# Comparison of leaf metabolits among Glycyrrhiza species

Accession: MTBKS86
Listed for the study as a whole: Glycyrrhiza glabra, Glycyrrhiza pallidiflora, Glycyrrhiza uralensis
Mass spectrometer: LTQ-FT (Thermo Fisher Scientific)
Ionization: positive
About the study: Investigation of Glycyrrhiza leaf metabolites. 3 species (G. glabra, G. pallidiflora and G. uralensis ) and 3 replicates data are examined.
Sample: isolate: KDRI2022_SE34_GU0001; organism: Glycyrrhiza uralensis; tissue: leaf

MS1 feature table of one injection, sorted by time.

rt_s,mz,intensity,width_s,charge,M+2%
2102,974.352,1.8e5,8,1,-
2102,979.308,1.7e5,6,1,-
2102,873.210,1.5e5,6,1,-
2103,440.249,1.8e6,9,1,1
2103,862.466,1.3e6,9,1,10
2103,867.422,1.1e6,9,1,12
2103,445.205,8.2e5,9,1,-
2103,862.416,4.1e5,7,1,-
2103,862.448,4.1e5,9,1,11
2103,440.236,3.9e5,9,1,-
2103,845.439,3.7e5,7,1,18
2103,867.371,3.4e5,9,1,-
2103,423.223,2.3e5,9,1,-
2103,445.191,1.5e5,9,1,-
2103,431.220,1.3e5,5,-,-
2103,717.319,1.2e5,5,1,-
2103,555.265,1.1e5,7,-,-
2103,1031.497,1.0e5,10,1,-
2103,445.201,1.0e5,11,1,-
2105,867.404,3.7e5,9,1,-
2112,565.119,5.3e5,9,1,-
2112,587.101,1.4e5,9,1,-
2112,235.181,1.4e5,8,-,-
2121,535.109,6.9e5,9,1,2
2121,519.114,2.0e5,7,1,-
2121,440.236,1.0e5,6,-,-
2124,440.249,7.5e5,8,1,-
2124,445.205,4.4e5,8,1,-
2124,867.421,2.7e5,8,1,-
2124,862.466,2.6e5,8,1,-
2124,423.223,1.1e5,9,-,-
2125,742.293,1.7e5,6,-,-
2125,563.213,1.3e5,12,-,-
2127,376.038,3.3e5,49,1,109
2129,235.181,2.8e5,15,1,-
2131,482.260,9.4e5,9,1,-
2131,487.216,8.5e5,9,1,-
2131,465.234,6.0e5,7,1,-
2131,447.223,2.0e5,9,-,-
2131,285.170,1.0e5,9,-,-
2132,522.292,5.0e5,8,1,-
2132,527.247,4.7e5,8,-,-
2132,380.033,1.2e5,17,-,-
2134,549.125,5.5e5,7,1,-
2136,535.145,1.1e5,8,-,-
2142,441.173,1.5e5,9,1,-
2142,436.218,1.5e5,9,1,-
2146,235.181,2.8e5,23,-,-
2146,833.249,1.1e5,8,-,-
2147,742.293,1.7e5,7,1,-
2147,828.293,1.7e5,8,1,-
2147,811.267,1.4e5,9,1,-
2147,563.213,1.2e5,7,1,-
2147,747.248,1.1e5,7,1,-
2148,810.356,1.1e5,7,1,-
2150,431.134,3.2e5,8,1,-
2150,380.032,1.0e5,23,-,-
2153,378.035,3.3e5,39,-,-
2153,1119.562,1.6e5,7,1,26
2153,810.417,1.3e5,43,-,-
2154,549.125,1.6e5,7,1,-
2154,632.228,1.1e5,7,1,-
2155,235.181,2.9e5,18,-,-
2157,491.119,1.2e5,8,1,-
2158,565.120,1.4e5,7,1,-
2158,634.244,1.3e5,8,1,-
2158,724.355,1.1e5,8,1,-
2161,1058.410,1.2e5,8,1,-
2165,896.356,1.1e5,8,-,-
2167,828.293,2.4e5,10,1,14
2167,811.267,2.0e5,7,1,-
2167,833.249,1.7e5,12,1,-
2170,985.466,1.2e5,7,1,-
2172,631.203,1.4e5,8,1,-
2173,376.038,2.8e5,13,-,-
2174,1058.410,2.1e5,9,1,17
2174,879.330,1.4e5,7,1,-
2176,527.247,4.9e5,8,1,-
2176,522.291,4.1e5,8,1,-
2176,487.254,3.0e5,8,1,-
2176,505.265,2.2e5,8,1,-
2178,642.261,2.5e5,8,1,-
2178,647.217,2.0e5,7,1,-
2179,854.440,3.2e5,7,1,-
2179,859.395,2.9e5,7,1,-
2179,801.392,1.3e5,8,1,-
2179,819.403,1.2e5,8,1,-
2181,430.170,6.5e5,6,1,2
2182,435.126,8.7e5,6,1,-
2182,847.266,4.6e5,7,1,12
2182,235.181,2.2e5,6,-,-
2182,825.283,1.4e5,7,1,-
2182,497.114,1.1e5,9,1,-
2184,842.310,5.7e5,7,1,13
2184,1144.411,1.2e5,8,1,-
2184,430.177,1.1e5,9,-,-
2185,431.176,1.6e5,5,-,-
2186,235.181,2.4e5,12,1,-
2189,579.135,1.7e5,8,1,-
2194,605.187,1.1e5,8,1,-
